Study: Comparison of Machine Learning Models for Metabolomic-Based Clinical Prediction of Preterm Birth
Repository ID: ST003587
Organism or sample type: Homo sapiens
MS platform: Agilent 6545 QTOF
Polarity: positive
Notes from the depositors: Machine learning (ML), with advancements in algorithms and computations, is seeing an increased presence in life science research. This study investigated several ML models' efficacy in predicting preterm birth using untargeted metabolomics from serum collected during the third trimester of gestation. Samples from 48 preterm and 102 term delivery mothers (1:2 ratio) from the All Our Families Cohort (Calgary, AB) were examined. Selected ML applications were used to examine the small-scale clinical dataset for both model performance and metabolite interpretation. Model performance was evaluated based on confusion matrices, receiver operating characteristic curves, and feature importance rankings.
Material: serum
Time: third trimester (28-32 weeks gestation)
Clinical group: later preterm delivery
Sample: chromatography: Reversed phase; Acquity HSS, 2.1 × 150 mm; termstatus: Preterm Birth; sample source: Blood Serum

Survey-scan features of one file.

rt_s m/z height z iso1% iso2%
298 279.181 2.7e3 - - -
298 140.095 2.1e3 - - -
298 109.064 1.7e3 - - -
298 742.301 9.4e2 1 43 -
298 460.310 9.4e2 - - -
299 263.124 1.6e3 - - -
299 382.187 1.8e3 2 34 -
299 761.447 1.7e3 - - -
299 705.912 1.5e3 2 52 -
299 213.146 8.5e2 - - -
299 211.130 2.0e3 - - -
300 179.064 4.0e3 1 13 -
300 337.109 1.3e3 - - -
300 196.094 8.1e2 - - -
301 271.114 6.2e3 1 12 -
301 284.138 2.2e3 - - -
301 760.944 1.7e3 1 48 -
301 231.122 1.6e3 - - -
301 164.557 1.0e3 - - -
301 213.110 9.3e2 - - -
301 347.166 8.8e2 - - -
301 310.154 4.8e3 - - -
301 372.224 1.1e3 - - -
301 501.258 1.8e3 2 36 -
301 175.073 1.6e3 - - -
301 816.980 1.5e3 2 71 -
301 322.153 8.8e2 - - -
302 362.189 5.1e3 2 23 -
302 359.712 8.9e2 2 60 -
302 221.078 8.8e2 - - -
302 701.391 1.4e3 1 42 -
302 872.515 1.8e3 1 31 -
302 279.119 1.3e3 - - -
303 816.480 1.8e3 - - -
303 326.148 1.0e3 - - -
303 235.093 4.4e3 1 14 -
303 111.080 3.4e3 - - -
303 282.159 2.4e3 - - -
303 153.090 1.4e3 - - -
303 165.090 8.9e2 - - -
303 181.083 1.9e3 - - -
303 210.109 1.4e3 - - -
303 114.091 1.3e3 - - -
304 404.200 1.2e3 2 37 -
304 928.048 1.5e3 1 29 -
304 361.182 5.7e3 - - -
304 199.094 4.2e3 1 10 -
304 872.012 1.5e3 1 58 -
304 386.273 1.5e3 1 23 -
304 983.080 1.4e3 - - -
305 221.114 3.7e3 1 16 -
305 479.244 2.3e3 1 22 -
305 927.547 1.8e3 - - -
305 294.159 1.5e3 - - -
305 244.108 1.1e3 - - -
305 219.098 8.2e2 - - -
305 401.176 7.9e2 - - -
305 523.271 1.5e3 - - -
305 359.166 1.0e3 - - -
305 201.111 7.9e2 - - -
305 263.086 9.6e2 - - -
305 149.551 9.5e2 - - -
306 509.291 3.8e3 1 21 -
306 212.059 1.7e3 - - -
306 279.083 1.5e3 - - -
306 983.582 1.4e3 2 64 -
306 251.184 4.3e3 1 14 -
306 239.089 3.9e3 1 13 -
306 145.070 2.8e3 - - -
306 177.088 2.5e3 1 14 -
306 124.557 2.1e3 - - -
306 150.089 2.0e3 - - -
306 928.549 1.1e3 - - -
306 335.137 3.9e3 - - -
306 384.203 3.4e3 2 34 -
306 104.044 1.6e3 - - -
306 381.725 8.6e2 2 47 -
306 373.212 8.0e2 - - -
307 189.088 4.5e3 1 11 -
307 389.213 1.3e3 - - -
307 213.146 1.1e3 - - -
307 287.145 2.9e3 1 15 -
308 253.104 2.9e3 1 12 -
308 207.062 1.9e3 1 19 -
308 545.283 1.1e3 2 61 -
308 483.292 9.2e2 1 38 -
309 353.104 8.5e2 - - -
309 594.360 8.1e2 1 42 -
309 682.239 9.9e2 2 71 -
310 674.256 8.7e2 2 70 -
310 663.265 8.1e2 2 79 -
310 247.093 1.1e3 - - -
310 157.133 3.9e3 1 10 -
310 257.178 1.4e3 - - -
311 269.098 3.4e3 1 14 -
311 256.165 9.0e2 - - -
311 403.738 9.0e2 - - -
311 406.215 3.5e3 2 32 -
311 567.297 1.4e3 - - -
312 187.084 5.6e3 - - -
312 240.120 5.0e3 - - -
312 249.078 1.0e3 - - -
312 131.085 1.0e3 - - -
312 165.102 4.4e3 1 10 -
312 164.104 2.5e3 - - -
312 224.125 1.7e3 - - -
312 279.156 8.7e2 - - -
312 271.060 5.7e3 1 12 -
312 267.155 2.2e3 - - -
312 249.109 2.1e3 1 16 -
313 553.317 2.3e3 1 22 -
313 188.084 1.0e3 - - -
313 405.208 5.1e3 - - -
313 430.299 1.5e3 1 22 -
314 282.159 4.5e3 1 17 -
314 194.117 3.5e3 1 11 -
314 291.111 3.1e3 - - -
314 135.044 1.4e3 - - -
314 167.106 1.1e3 - - -
314 107.512 8.6e2 - - -
314 134.096 8.1e2 - - -
314 208.130 1.3e3 - - -
314 263.124 1.1e3 - - -
314 282.123 3.9e3 - - -
314 315.177 7.9e2 - - -
315 217.106 3.7e3 1 14 -
315 207.158 2.7e3 - - -
315 123.056 2.1e3 - - -
315 173.080 1.1e3 - - -
315 403.192 1.2e3 - - -
315 243.120 3.2e3 1 11 -
315 316.172 1.2e3 - - -
315 725.742 1.2e3 - - -
315 589.310 1.1e3 2 55 -
315 491.490 1.0e3 - - -
316 255.120 4.7e3 1 14 -
316 312.143 8.6e2 - - -
316 130.123 2.3e3 - - -
316 428.229 1.9e3 2 40 -
316 736.732 1.1e3 2 69 -
316 739.739 9.0e2 2 71 -
316 433.239 8.5e2 - - -
316 283.115 1.8e3 - - -
316 731.756 1.7e3 2 68 -
316 728.748 1.5e3 2 86 -
316 491.823 8.4e2 - - -
317 726.245 8.1e2 2 60 -
317 321.130 3.0e3 1 18 -
317 386.240 9.4e2 - - -
318 295.150 1.8e3 - - -
318 305.134 7.9e2 - - -
318 353.119 3.8e3 1 13 -
318 271.151 3.2e3 - - -
318 227.089 8.5e2 - - -
318 611.323 9.7e2 2 66 -
319 261.109 6.5e3 1 12 -
319 597.344 1.3e3 1 27 -
319 329.155 1.0e3 - - -
320 450.240 2.3e3 - - -
320 287.125 1.8e3 1 28 -
320 474.325 1.2e3 - - -
320 327.140 1.1e3 - - -
320 186.148 1.0e3 - - -
321 267.156 6.4e3 1 12 -
321 223.093 3.4e3 - - -
321 231.023 1.4e3 - - -
321 376.164 9.2e2 - - -
321 236.125 8.8e2 - - -
321 449.234 3.9e3 - - -
321 633.336 8.0e2 2 57 -
322 245.114 2.9e3 1 12 -
322 189.096 1.3e3 - - -
322 293.135 1.6e3 - - -
323 265.103 7.9e2 - - -
323 240.193 5.5e3 1 10 -
323 215.065 2.6e3 - - -
323 209.048 1.3e3 - - -
323 447.218 1.2e3 1 24 -
324 359.202 1.2e3 - - -
324 263.148 1.0e3 - - -
324 174.185 9.0e2 - - -
324 167.038 8.3e2 - - -
324 225.109 2.7e3 1 11 -
324 472.255 1.5e3 2 39 -
324 123.091 7.9e2 - - -
325 223.130 2.4e3 - - -
325 153.090 1.1e3 - - -
325 280.175 9.2e2 - - -
325 219.098 5.5e3 1 10 -
325 197.116 1.6e3 - - -
326 366.179 1.2e3 - - -
326 369.150 9.0e2 - - -
326 638.723 4.0e3 2 62 -
326 197.078 2.6e3 - - -
326 331.171 2.0e3 - - -
326 630.740 1.5e3 2 79 -
326 219.060 9.0e2 - - -
326 619.750 3.2e3 2 64 -
326 286.200 1.4e3 - - -
327 237.109 2.3e3 1 18 -
327 247.090 1.2e3 - - -
327 163.133 4.4e3 1 8 -
327 209.114 4.9e3 1 11 -
328 493.260 2.8e3 - - -
328 376.202 9.5e2 1 35 -
328 494.266 1.7e3 2 32 -
328 346.151 9.3e2 - - -
328 241.203 5.4e3 2 27 -
328 241.104 3.6e3 1 9 -
328 221.077 1.2e3 - - -
329 312.177 9.2e2 - - -
329 287.145 2.7e3 1 13 -
329 279.119 1.9e3 - - -
330 282.205 2.8e3 1 18 -
330 191.067 3.9e3 1 9 -
330 123.080 2.1e3 1 15 -
330 400.288 1.4e3 - - -
330 249.145 1.3e3 - - -
330 291.179 1.1e3 - - -
331 225.109 3.0e3 1 13 -
331 180.033 1.7e3 - - -
331 165.067 1.5e3 - - -
331 421.179 1.2e3 - - -
331 160.057 8.1e2 - - -
331 233.075 5.9e3 1 9 -
331 134.546 5.0e3 - - -
331 227.125 3.9e3 1 12 -
331 208.085 3.1e3 2 24 -
331 171.102 2.3e3 - - -
331 415.162 1.9e3 1 18 -
331 125.541 1.8e3 - - -
331 268.085 1.5e3 - - -
331 125.096 1.3e3 - - -
331 259.119 1.1e3 - - -
331 335.143 1.1e3 - - -
331 309.166 1.1e3 - - -
331 284.056 8.6e2 - - -
331 227.059 5.7e3 1 9 -
331 211.094 5.6e3 1 11 -
331 262.237 2.9e3 1 17 -
331 139.006 2.6e3 - - -
331 223.130 2.4e3 - - -
331 491.245 9.6e2 - - -
331 283.049 9.3e2 - - -
331 516.281 8.9e2 2 40 -
332 567.333 5.2e3 1 20 5
332 191.115 1.0e3 - - -
332 375.197 2.9e3 - - -
332 156.560 1.7e3 - - -
332 230.098 9.4e2 - - -
332 215.128 3.9e3 1 11 -
332 233.137 2.0e3 - - -
332 277.101 1.9e3 - - -
332 345.187 1.4e3 - - -
332 309.129 1.3e3 1 19 -
333 136.046 8.8e2 - - -
333 537.286 1.9e3 - - -
334 154.122 5.7e3 1 8 -
334 538.292 9.1e2 - - -
335 296.175 4.1e3 1 21 -
335 403.228 1.4e3 - - -
335 101.059 1.2e3 - - -
335 160.991 4.0e3 - - -
335 202.017 2.1e3 - - -
335 208.034 1.4e3 - - -
335 235.153 1.0e3 - - -
335 206.115 9.0e2 - - -
335 217.989 8.2e2 - - -
336 197.115 2.3e3 - - -
336 231.170 1.2e3 - - -
336 444.315 1.5e3 - - -
336 267.120 2.7e3 - - -
337 331.150 2.3e3 1 21 -
337 264.149 8.8e2 - - -
337 611.359 3.0e3 1 28 -
337 285.166 2.8e3 1 16 -
337 205.083 2.1e3 - - -
338 271.114 2.3e3 1 13 -
338 173.117 6.3e3 1 9 -
338 221.078 2.9e3 - - -
338 217.081 2.4e3 1 17 -
338 213.110 2.2e3 - - -
338 210.102 2.1e3 - - -
338 135.554 2.0e3 - - -
338 99.080 1.2e3 - - -
338 235.093 1.1e3 - - -
338 191.128 8.3e2 - - -
338 238.141 2.9e3 1 15 -
338 275.079 2.6e3 1 13 -
338 109.101 1.6e3 - - -
338 208.130 1.5e3 - - -
338 307.150 1.4e3 - - -
338 155.106 9.4e2 - - -
339 131.001 3.2e3 - - -
339 581.312 1.2e3 - - -
339 292.069 1.0e3 - - -
339 172.028 1.0e3 - - -
339 126.548 9.1e2 - - -
339 282.170 2.1e3 1 16 -
339 265.140 1.9e3 - - -
339 186.222 1.5e3 - - -
340 167.118 4.0e3 - - -
340 303.119 9.2e2 - - -
340 419.223 3.8e3 1 21 -
340 235.130 1.1e3 - - -
341 253.104 2.8e3 1 11 -
341 291.118 1.4e3 - - -
341 234.111 1.3e3 - - -
341 177.088 1.5e3 - - -
341 447.254 1.2e3 - - -
342 198.149 1.5e3 - - -
342 122.096 8.3e2 - - -
342 311.145 3.4e3 1 16 -
342 339.187 1.4e3 - - -
343 475.206 1.5e3 1 17 -
343 655.385 1.3e3 - - -
343 233.200 1.2e3 - - -
343 207.158 3.3e3 - - -
343 239.124 2.0e3 - - -
344 199.094 8.5e2 - - -
344 172.206 7.9e2 - - -
344 287.145 2.1e3 - - -
344 312.216 1.7e3 1 18 -
344 308.184 1.7e3 1 16 -
344 267.156 1.5e3 - - -
344 139.111 8.4e2 - - -
344 488.341 1.5e3 - - -
345 192.065 1.2e3 - - -
345 130.064 1.1e3 - - -
345 625.338 8.7e2 - - -
345 463.250 3.5e3 1 25 -
345 250.141 1.7e3 - - -
345 176.071 1.5e3 - - -
345 228.159 1.3e3 - - -
346 325.161 9.2e2 - - -
346 253.140 1.9e3 1 18 -
346 245.174 1.2e3 - - -
346 333.213 9.8e2 - - -
346 224.125 4.2e3 - - -
346 397.145 1.7e3 1 19 -
346 241.140 1.2e3 - - -
346 299.145 1.1e3 - - -
347 355.125 1.6e3 - - -
347 310.200 1.2e3 - - -
347 98.984 4.3e3 - - -
347 309.226 1.7e3 1 20 -
347 393.178 1.2e3 - - -
347 227.125 9.3e2 - - -
347 210.112 3.3e3 1 13 -
347 251.088 1.6e3 1 18 -
347 361.201 1.4e3 2 30 -
347 217.081 9.4e2 - - -
347 155.046 8.3e2 - - -
348 174.091 1.5e3 - - -
348 532.367 1.2e3 1 30 -
348 242.247 7.9e2 - - -
348 207.098 5.0e3 - - -
348 491.280 8.0e2 - - -
348 343.135 7.9e2 - - -
349 238.141 4.0e3 1 15 -
349 301.161 1.1e3 - - -
349 538.326 2.8e3 1 21 -
349 309.130 1.6e3 - - -
349 383.212 1.1e3 - - -
349 327.176 1.1e3 - - -
349 198.149 9.9e2 - - -
350 249.109 5.2e3 - - -
350 228.120 2.0e3 - - -
350 274.140 1.1e3 - - -
350 206.114 9.9e2 - - -
350 189.106 1.0e3 - - -
351 99.080 5.5e3 1 8 -
351 71.085 2.7e3 - - -
351 269.099 2.1e3 - - -
351 112.990 9.8e2 - - -
351 229.077 8.2e2 - - -
351 311.145 4.4e3 1 16 -
351 247.085 2.1e3 - - -
351 405.207 1.7e3 - - -
351 136.056 1.5e3 - - -
351 343.066 1.1e3 - - -
351 355.165 9.4e2 - - -
351 297.061 8.7e2 - - -
351 223.049 7.9e2 - - -
351 205.082 4.7e3 1 13 -
351 172.028 4.2e3 1 7 -
351 219.098 4.0e3 1 11 -
351 482.189 3.3e3 1 20 -
351 289.201 2.6e3 1 18 -
351 235.092 2.6e3 - - -
351 434.158 2.3e3 1 22 -
351 161.064 1.8e3 2 18 -
351 281.097 1.5e3 - - -
351 202.112 1.4e3 2 31 -
351 345.187 1.4e3 - - -
351 212.097 1.3e3 - - -
351 218.087 1.2e3 - - -
351 297.169 1.0e3 - - -
351 419.194 8.8e2 - - -
352 292.069 4.1e3 - - -
